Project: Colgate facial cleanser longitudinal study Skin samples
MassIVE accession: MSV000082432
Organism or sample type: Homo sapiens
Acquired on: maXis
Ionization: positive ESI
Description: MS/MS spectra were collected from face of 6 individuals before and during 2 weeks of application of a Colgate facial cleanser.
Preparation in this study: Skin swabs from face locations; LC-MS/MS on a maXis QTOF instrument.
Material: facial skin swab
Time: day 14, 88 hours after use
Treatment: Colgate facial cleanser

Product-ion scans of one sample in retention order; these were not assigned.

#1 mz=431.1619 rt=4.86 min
<pre>
113.9667 | 6
154.9444 | 9
177.0435 | 7
186.9989 | 6
201.1082 | 7
222.9730 | 22
225.1176 | 5
231.1018 | 5
240.9927 | 8
245.9495 | 6
267.1647 | 9
284.0454 | 6
285.1508 | 6
329.0728 | 6
331.1024 | 16
331.2026 | 6
348.1285 | 8
349.1118 | 100
350.1166 | 23
351.1098 | 8
365.1200 | 5
367.1197 | 56
383.1974 | 5
384.1289 | 11
385.1293 | 36
387.1302 | 10
390.1394 | 50
391.1371 | 12
408.1035 | 5
408.1530 | 69
408.2244 | 5
409.1523 | 14
410.1468 | 8
410.2108 | 6
429.2536 | 5
429.2895 | 7
</pre>

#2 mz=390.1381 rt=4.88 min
<pre>
84.9550 | 17
111.0408 | 23
111.0819 | 24
147.0648 | 22
171.0105 | 14
175.1111 | 16
190.9603 | 16
193.1207 | 19
211.9314 | 19
222.9713 | 65
229.1398 | 18
229.9358 | 22
230.9441 | 16
237.9865 | 15
240.9854 | 24
251.0051 | 16
254.9725 | 18
279.2475 | 14
307.1405 | 19
327.1590 | 19
331.0981 | 28
333.1452 | 21
334.2662 | 16
349.1114 | 100
350.1210 | 23
351.1188 | 18
351.1569 | 38
352.2910 | 19
367.1241 | 50
368.1236 | 24
370.2967 | 17
385.1293 | 77
387.1374 | 37
387.1701 | 16
388.2393 | 19
390.1389 | 25
</pre>

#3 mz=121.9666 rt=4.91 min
<pre>
95.9553 | 5
103.9614 | 6
121.9658 | 100
</pre>

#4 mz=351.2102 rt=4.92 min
<pre>
171.1402 | 100
172.1465 | 18
181.0305 | 14
219.1365 | 9
225.0950 | 19
227.1767 | 14
246.1855 | 4
251.1212 | 16
270.1219 | 8
284.8168 | 8
297.1144 | 6
307.2694 | 11
309.1238 | 9
310.0488 | 4
327.1558 | 10
331.2917 | 11
333.1668 | 9
335.2041 | 13
345.1286 | 8
349.1460 | 7
349.2187 | 16
351.2145 | 35
</pre>

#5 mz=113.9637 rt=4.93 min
<pre>
90.9476 | 30
103.0095 | 12
113.9646 | 100
</pre>

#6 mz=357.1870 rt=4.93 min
<pre>
95.0859 | 4
121.0970 | 5
125.1057 | 6
159.0759 | 5
172.9587 | 5
183.1825 | 5
186.1468 | 3
203.0941 | 7
254.2468 | 100
255.0307 | 4
255.2499 | 20
256.2505 | 4
275.0545 | 4
279.1756 | 4
311.2199 | 3
318.1494 | 5
321.0798 | 5
327.1482 | 8
338.1208 | 6
338.8423 | 5
340.2654 | 6
341.2430 | 27
355.0887 | 3
355.2921 | 5
357.1888 | 39
</pre>

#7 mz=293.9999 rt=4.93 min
<pre>
121.9566 | 25
135.0806 | 19
149.0218 | 29
154.0497 | 24
155.9737 | 12
164.1208 | 43
181.1014 | 22
188.9178 | 11
194.9682 | 15
206.9841 | 61
208.9877 | 49
234.1194 | 22
247.9926 | 25
250.9728 | 58
251.9798 | 97
252.9758 | 100
253.9713 | 16
258.1858 | 9
267.0246 | 23
270.9856 | 38
276.0668 | 20
277.2129 | 14
</pre>

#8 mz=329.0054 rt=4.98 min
<pre>
98.9860 | 100
125.0926 | 15
129.0643 | 15
131.0477 | 14
147.0679 | 20
158.8824 | 6
167.1063 | 8
169.1237 | 17
174.9888 | 25
176.9874 | 27
181.1594 | 21
207.0314 | 17
215.0334 | 11
225.0767 | 12
228.0747 | 15
233.1453 | 12
247.9635 | 14
251.0043 | 29
251.1152 | 18
253.0062 | 42
275.1938 | 16
280.8477 | 15
282.8778 | 17
293.1712 | 15
293.2167 | 13
294.2059 | 19
299.1147 | 8
301.0522 | 22
307.0354 | 8
309.1740 | 13
309.2248 | 13
309.2874 | 10
312.2189 | 13
325.0984 | 11
327.1931 | 30
329.0053 | 13
</pre>

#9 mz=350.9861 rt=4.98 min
<pre>
93.0779 | 44
127.1109 | 53
177.1098 | 31
181.1248 | 31
193.0626 | 20
223.0820 | 33
235.1003 | 16
248.9978 | 32
255.0610 | 21
273.1192 | 11
273.1613 | 12
274.9802 | 32
275.9748 | 20
307.1199 | 22
308.1225 | 58
309.0879 | 23
311.0227 | 22
313.0300 | 48
315.1649 | 26
317.1563 | 10
327.0527 | 7
327.1643 | 62
328.1598 | 12
328.9674 | 11
333.1608 | 22
347.9971 | 11
348.9850 | 45
349.0750 | 15
349.2084 | 46
349.3514 | 15
349.4176 | 10
350.9880 | 100
</pre>

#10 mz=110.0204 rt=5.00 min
<pre>
77.9996 | 78
90.0036 | 100
99.0143 | 49
</pre>

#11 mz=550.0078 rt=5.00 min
<pre>
115.9605 | 94
121.0984 | 23
125.0960 | 31
133.9716 | 21
173.1326 | 39
175.1123 | 29
180.0834 | 24
191.1448 | 25
209.1551 | 32
216.9568 | 31
228.9142 | 63
229.9210 | 23
232.9392 | 32
247.9283 | 31
248.9120 | 29
262.1407 | 24
286.8144 | 26
297.1107 | 100
297.2639 | 37
299.9086 | 21
304.2813 | 21
305.1555 | 25
306.1473 | 32
307.1556 | 21
315.1317 | 25
350.1253 | 31
371.0082 | 21
389.9383 | 26
391.9987 | 35
470.9744 | 27
488.2740 | 29
508.9888 | 23
526.9860 | 55
547.2844 | 24
547.3596 | 26
548.2871 | 28
</pre>

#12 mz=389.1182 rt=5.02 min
<pre>
113.9651 | 44
131.9767 | 16
132.0626 | 24
133.0880 | 11
167.0340 | 9
170.9713 | 14
171.0160 | 12
211.0525 | 14
211.9321 | 32
227.9424 | 10
228.1116 | 8
229.9450 | 57
231.9271 | 9
241.1879 | 11
245.1157 | 26
259.1854 | 9
263.1275 | 25
275.0708 | 9
281.1443 | 13
286.1479 | 15
287.1596 | 13
309.1618 | 9
327.1382 | 13
341.1857 | 8
348.1777 | 8
350.1743 | 9
359.1016 | 8
360.0640 | 9
361.0880 | 10
366.1008 | 45
366.1750 | 9
367.1064 | 15
383.1414 | 14
384.1126 | 100
385.1140 | 10
386.1056 | 12
</pre>

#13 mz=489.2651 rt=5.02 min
<pre>
164.0411 | 5
202.0715 | 5
218.1124 | 3
224.9739 | 3
225.2179 | 2
235.0777 | 4
249.1925 | 4
253.1255 | 3
258.1545 | 5
287.1362 | 4
301.1214 | 5
305.1582 | 4
307.1708 | 4
331.1845 | 3
334.9061 | 4
345.1463 | 3
346.8702 | 4
359.0400 | 3
361.2066 | 4
363.1605 | 5
369.1456 | 4
380.9058 | 2
419.8039 | 2
431.2484 | 5
432.2720 | 7
433.2717 | 1
441.0624 | 5
449.1784 | 6
464.9893 | 3
471.2631 | 3
485.0777 | 7
486.3634 | 3
487.2351 | 1
487.3052 | 9
489.2670 | 100
</pre>

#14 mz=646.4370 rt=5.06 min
<pre>
105.0347 | 17
139.0746 | 13
153.0803 | 10
171.1391 | 100
172.1439 | 22
173.1439 | 16
177.1060 | 14
186.1239 | 11
189.1126 | 14
197.1190 | 10
205.1600 | 12
213.1277 | 10
221.1334 | 9
227.1309 | 17
241.1544 | 15
261.1788 | 13
276.1503 | 9
295.0688 | 9
303.2250 | 10
333.1736 | 14
351.2243 | 11
412.9597 | 13
415.2387 | 9
441.2505 | 10
454.5103 | 12
458.1380 | 12
469.1666 | 10
501.3064 | 12
504.3034 | 11
508.0222 | 10
589.2345 | 11
595.3841 | 10
603.4123 | 10
608.3412 | 10
631.4467 | 9
646.4460 | 75
</pre>

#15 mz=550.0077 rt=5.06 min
<pre>
115.9604 | 100
133.9715 | 71
149.0219 | 33
149.1319 | 17
151.9767 | 17
152.1215 | 22
153.0274 | 21
161.0017 | 16
161.9459 | 16
175.9841 | 17
216.9473 | 23
217.1415 | 18
227.1259 | 26
229.9126 | 17
232.9160 | 21
244.9281 | 23
301.0720 | 17
307.1670 | 16
321.1609 | 23
326.0162 | 16
330.9631 | 17
365.1490 | 29
383.1932 | 20
385.1090 | 16
388.2359 | 20
388.8246 | 16
433.9066 | 16
489.3187 | 19
508.9840 | 27
526.9920 | 48
533.3431 | 21
543.9604 | 27
547.2843 | 25
547.3220 | 36
547.3523 | 26
548.4219 | 26
</pre>

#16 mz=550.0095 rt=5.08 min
<pre>
113.9638 | 69
115.9587 | 64
131.9754 | 76
133.9666 | 53
151.9832 | 69
166.9369 | 50
184.9565 | 67
206.0157 | 52
228.9032 | 67
247.9315 | 57
250.9198 | 52
260.1446 | 48
279.2059 | 51
287.1369 | 52
313.0771 | 48
319.9326 | 73
320.9243 | 58
321.9280 | 76
330.9563 | 55
337.1027 | 64
339.9498 | 48
341.0811 | 54
366.4528 | 57
403.9613 | 50
411.9521 | 53
431.2428 | 68
452.9726 | 54
454.9366 | 64
489.2738 | 83
508.9898 | 86
523.0588 | 48
527.0001 | 100
527.4484 | 54
527.4868 | 100
528.0042 | 48
546.1543 | 51
</pre>

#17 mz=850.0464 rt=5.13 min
<pre>
175.9926 | 6
191.1109 | 4
235.0305 | 3
245.9406 | 3
317.9350 | 4
348.9776 | 4
359.1486 | 5
368.9855 | 3
408.1690 | 4
419.0126 | 3
431.9436 | 4
451.9499 | 4
516.9537 | 4
543.9548 | 13
563.9678 | 10
565.1479 | 3
583.9808 | 4
655.3174 | 3
675.9767 | 11
808.0008 | 100
808.9879 | 12
809.9764 | 4
810.0136 | 3
850.0505 | 34
</pre>

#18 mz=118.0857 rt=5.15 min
<pre>
104.9595 | 11
113.9648 | 24
118.0884 | 100
</pre>

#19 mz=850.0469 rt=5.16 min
<pre>
134.9660 | 4
151.9768 | 5
220.9753 | 4
231.9095 | 3
236.9572 | 9
245.9395 | 4
248.9225 | 4
249.1442 | 4
266.0696 | 4
281.1618 | 6
297.9368 | 5
298.9084 | 6
299.9272 | 4
319.9306 | 5
321.9313 | 4
323.0543 | 6
332.1536 | 8
368.9745 | 4
433.9615 | 5
451.9485 | 6
500.9953 | 4
502.9364 | 4
523.9512 | 8
543.9520 | 7
583.9739 | 11
635.9846 | 5
661.5170 | 5
675.9772 | 22
677.0050 | 5
790.0274 | 4
790.9633 | 4
807.9976 | 100
808.9912 | 17
810.9974 | 4
813.1985 | 4
850.0505 | 45
</pre>

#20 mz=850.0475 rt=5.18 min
<pre>
160.0947 | 6
164.9555 | 5
175.9862 | 5
228.9149 | 4
232.1362 | 4
247.9411 | 6
250.9240 | 5
254.7815 | 5
285.0080 | 6
292.9222 | 5
300.9194 | 4
329.9881 | 5
415.1038 | 5
421.9854 | 4
422.9894 | 4
423.2746 | 4
431.9391 | 4
451.9583 | 4
459.1519 | 5
481.1878 | 5
500.9964 | 4
543.9591 | 6
563.9454 | 4
563.9779 | 7
584.9642 | 6
628.1241 | 4
655.9689 | 6
675.9811 | 12
677.0110 | 6
711.3981 | 4
795.3318 | 4
807.9965 | 100
809.0119 | 23
810.0172 | 12
847.3150 | 6
850.0419 | 31
</pre>

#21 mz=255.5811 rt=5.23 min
<pre>
87.0804 | 14
107.0840 | 37
108.0822 | 11
117.0519 | 13
135.0777 | 100
136.0844 | 43
137.1039 | 31
162.9712 | 12
165.9597 | 10
170.0031 | 6
175.0581 | 14
177.0943 | 13
183.0347 | 17
196.0993 | 19
201.9963 | 9
209.0313 | 16
212.1160 | 22
213.0513 | 20
213.1219 | 19
213.9695 | 18
220.2139 | 10
225.0118 | 13
231.0183 | 12
231.1366 | 29
237.1474 | 25
238.1418 | 13
242.0380 | 11
243.0268 | 16
249.0225 | 35
</pre>

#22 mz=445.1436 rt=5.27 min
<pre>
153.0357 | 4
180.9251 | 4
183.1009 | 3
183.1769 | 10
216.9495 | 9
221.0218 | 5
236.9546 | 6
249.0780 | 4
253.0873 | 5
255.1044 | 19
255.9637 | 4
271.0956 | 14
273.1164 | 17
289.1712 | 6
291.1286 | 7
292.1349 | 11
309.1343 | 8
314.1313 | 4
333.0841 | 4
363.0881 | 16
365.0822 | 6
379.1137 | 7
381.1040 | 40
382.1048 | 9
397.1155 | 7
399.1118 | 100
400.0746 | 6
400.1144 | 14
401.1165 | 9
403.1150 | 7
404.1148 | 45
405.1115 | 5
406.1212 | 5
422.1281 | 28
423.1268 | 9
443.2438 | 4
</pre>

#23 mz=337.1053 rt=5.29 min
<pre>
129.0552 | 3
139.1132 | 4
200.0526 | 3
221.0723 | 3
247.0537 | 4
253.1404 | 5
257.2191 | 1
261.0875 | 3
283.1229 | 2
293.1300 | 5
297.1460 | 4
313.1525 | 3
315.1449 | 2
330.9602 | 4
335.2182 | 39
335.2489 | 10
337.1074 | 100
</pre>

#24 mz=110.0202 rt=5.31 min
<pre>
77.9996 | 23
87.0033 | 100
99.0123 | 20
</pre>

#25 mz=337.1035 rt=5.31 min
<pre>
91.0544 | 7
121.0986 | 4
145.0927 | 7
179.0679 | 3
183.1767 | 3
202.1640 | 3
213.0509 | 5
221.1514 | 6
255.0322 | 5
258.0550 | 3
261.2201 | 4
268.0692 | 4
273.0198 | 2
275.2404 | 5
279.1918 | 4
290.8821 | 5
291.1888 | 2
295.2442 | 2
295.9875 | 1
313.8929 | 3
315.0077 | 4
315.1263 | 4
319.2248 | 7
335.1467 | 3
335.2209 | 22
337.1025 | 100
</pre>

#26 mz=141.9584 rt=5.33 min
<pre>
88.9319 | 15
96.9387 | 18
97.0945 | 22
113.9635 | 78
114.9729 | 12
115.9819 | 20
121.9662 | 20
131.9742 | 100
</pre>

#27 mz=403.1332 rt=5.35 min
<pre>
97.0675 | 20
112.9648 | 22
113.9646 | 50
131.9749 | 58
136.0711 | 19
153.1102 | 23
162.9681 | 14
163.0739 | 34
174.9768 | 19
209.0739 | 18
211.9375 | 34
216.0126 | 19
229.9409 | 33
230.9432 | 22
231.9410 | 22
247.1614 | 18
259.1357 | 100
277.1753 | 21
300.1644 | 50
301.1710 | 16
337.0953 | 15
351.1520 | 14
357.1038 | 20
358.0905 | 14
361.1112 | 25
362.1261 | 27
375.1172 | 58
379.1094 | 17
379.1846 | 16
380.1213 | 76
381.1281 | 16
382.1520 | 15
393.1409 | 17
396.1383 | 24
397.1358 | 14
398.1311 | 69
</pre>

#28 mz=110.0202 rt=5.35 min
<pre>
95.0918 | 100
104.0761 | 79
</pre>

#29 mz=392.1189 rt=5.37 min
<pre>
143.0826 | 12
149.0204 | 21
156.0720 | 12
169.0319 | 13
171.1145 | 12
192.9656 | 17
193.0804 | 22
201.0161 | 16
228.9688 | 15
243.1044 | 28
258.0877 | 17
269.1297 | 19
273.1748 | 17
279.1605 | 14
288.1507 | 18
289.1464 | 100
290.1467 | 52
292.1156 | 15
301.0474 | 15
307.1425 | 14
311.0374 | 11
312.1576 | 13
327.1520 | 13
328.1859 | 15
333.3067 | 17
338.1524 | 15
349.1049 | 13
350.0898 | 13
352.1872 | 13
369.0986 | 44
370.1076 | 14
373.2788 | 11
374.2658 | 15
387.1317 | 29
388.1107 | 20
390.2717 | 11
</pre>

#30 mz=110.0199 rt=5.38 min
<pre>
99.0146 | 100
99.9477 | 20
</pre>

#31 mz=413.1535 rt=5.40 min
<pre>
135.0823 | 10
156.1436 | 10
162.0282 | 8
167.9890 | 7
182.0752 | 9
184.0505 | 8
205.0722 | 17
207.0796 | 7
238.9948 | 8
241.0626 | 8
265.1201 | 7
267.1615 | 8
285.1447 | 19
287.1135 | 7
326.1165 | 7
331.1020 | 29
347.0944 | 8
349.1120 | 51
365.1313 | 11
367.1202 | 100
368.1264 | 8
370.1340 | 8
372.1305 | 48
375.8274 | 7
383.1377 | 9
385.1331 | 53
386.1460 | 12
387.0524 | 8
388.1457 | 9
390.1368 | 31
391.1455 | 13
392.1735 | 10
393.1816 | 8
408.1504 | 25
409.1527 | 9
411.1875 | 7
</pre>

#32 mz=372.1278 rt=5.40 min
<pre>
101.0585 | 4
104.9616 | 6
129.0544 | 22
146.9857 | 6
147.0661 | 17
149.0596 | 4
155.1842 | 4
173.1137 | 5
185.0268 | 4
185.0452 | 4
193.0386 | 4
226.1835 | 6
229.1413 | 4
239.0360 | 4
247.1179 | 5
250.1936 | 5
267.1406 | 5
268.2620 | 100
269.2668 | 25
275.1967 | 4
277.1491 | 4
283.0916 | 4
295.2325 | 4
303.1992 | 3
310.1163 | 3
319.1119 | 4
329.0921 | 8
347.1020 | 3
349.1190 | 9
350.1135 | 8
365.1268 | 5
366.1449 | 3
367.1169 | 8
368.1382 | 8
370.2962 | 16
</pre>

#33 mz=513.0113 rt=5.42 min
<pre>
99.0441 | 9
125.0619 | 6
126.0632 | 6
156.0797 | 8
168.0929 | 6
188.9264 | 8
188.9755 | 7
206.9823 | 100
207.9963 | 8
224.1283 | 7
244.1927 | 9
249.1764 | 6
251.0011 | 6
265.1438 | 8
275.1900 | 5
282.9874 | 44
283.9949 | 7
284.9881 | 17
323.0562 | 5
337.1023 | 8
358.9967 | 49
360.9930 | 29
362.0037 | 12
367.1252 | 7
395.2460 | 7
435.0055 | 24
436.0106 | 23
436.9960 | 29
438.0057 | 8
439.0016 | 7
440.0045 | 5
442.2744 | 6
452.9441 | 7
493.0818 | 6
511.0094 | 28
513.0076 | 61
</pre>

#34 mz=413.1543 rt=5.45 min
<pre>
87.0413 | 17
91.0561 | 16
124.9704 | 16
149.0579 | 94
150.0618 | 23
159.1154 | 14
168.9845 | 15
172.9829 | 14
183.1031 | 20
207.0806 | 18
220.9959 | 22
238.9975 | 49
244.9867 | 15
266.1453 | 15
267.1384 | 27
283.0247 | 74
285.1465 | 29
313.1957 | 16
325.0172 | 19
337.1088 | 14
349.1268 | 44
350.1180 | 39
351.1416 | 29
361.2235 | 14
366.1227 | 20
367.1226 | 88
368.1253 | 23
369.1274 | 23
385.1335 | 100
386.1428 | 23
390.1451 | 45
391.1747 | 16
392.1400 | 25
403.1473 | 22
408.1560 | 34
409.1660 | 17
</pre>

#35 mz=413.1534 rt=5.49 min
<pre>
97.0978 | 6
119.0838 | 8
175.0863 | 5
175.1160 | 5
175.1442 | 6
195.0643 | 5
196.9886 | 7
203.9550 | 5
222.9736 | 14
240.9841 | 6
241.9890 | 7
248.9832 | 5
268.9988 | 6
273.0166 | 5
279.2224 | 5
281.1401 | 5
285.1547 | 6
329.0878 | 9
331.0948 | 29
332.1096 | 6
347.1219 | 8
349.1130 | 100
350.1093 | 17
351.1294 | 7
351.1553 | 6
359.1021 | 5
365.9517 | 5
367.1279 | 35
368.1258 | 8
372.1244 | 12
373.1393 | 5
385.1301 | 11
390.1393 | 18
391.1496 | 7
411.2316 | 15
411.2704 | 6
</pre>

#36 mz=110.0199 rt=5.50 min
<pre>
80.9395 | 8
98.5119 | 100
</pre>

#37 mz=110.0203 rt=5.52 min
<pre>
96.0090 | 38
99.0134 | 100
100.9340 | 18
</pre>

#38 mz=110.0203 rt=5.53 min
<pre>
87.0040 | 92
98.9455 | 62
106.0146 | 100
</pre>

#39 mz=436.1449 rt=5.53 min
<pre>
120.0632 | 6
121.0975 | 6
125.1011 | 6
187.0413 | 8
219.9989 | 7
223.0878 | 10
225.0685 | 4
227.0438 | 4
275.1689 | 5
277.0769 | 4
289.1411 | 9
308.2905 | 4
311.1488 | 5
313.1461 | 8
314.0336 | 4
315.1577 | 14
316.1668 | 5
317.1605 | 5
330.1864 | 5
331.1707 | 9
333.1724 | 100
334.1675 | 12
344.1707 | 6
351.1422 | 8
355.1525 | 4
356.1549 | 7
369.2171 | 4
371.2032 | 5
374.1724 | 4
393.2959 | 5
395.1160 | 41
396.1477 | 7
413.1288 | 50
413.9736 | 5
415.1616 | 5
434.3058 | 6
</pre>

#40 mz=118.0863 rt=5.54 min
<pre>
103.9570 | 14
118.0855 | 100
</pre>
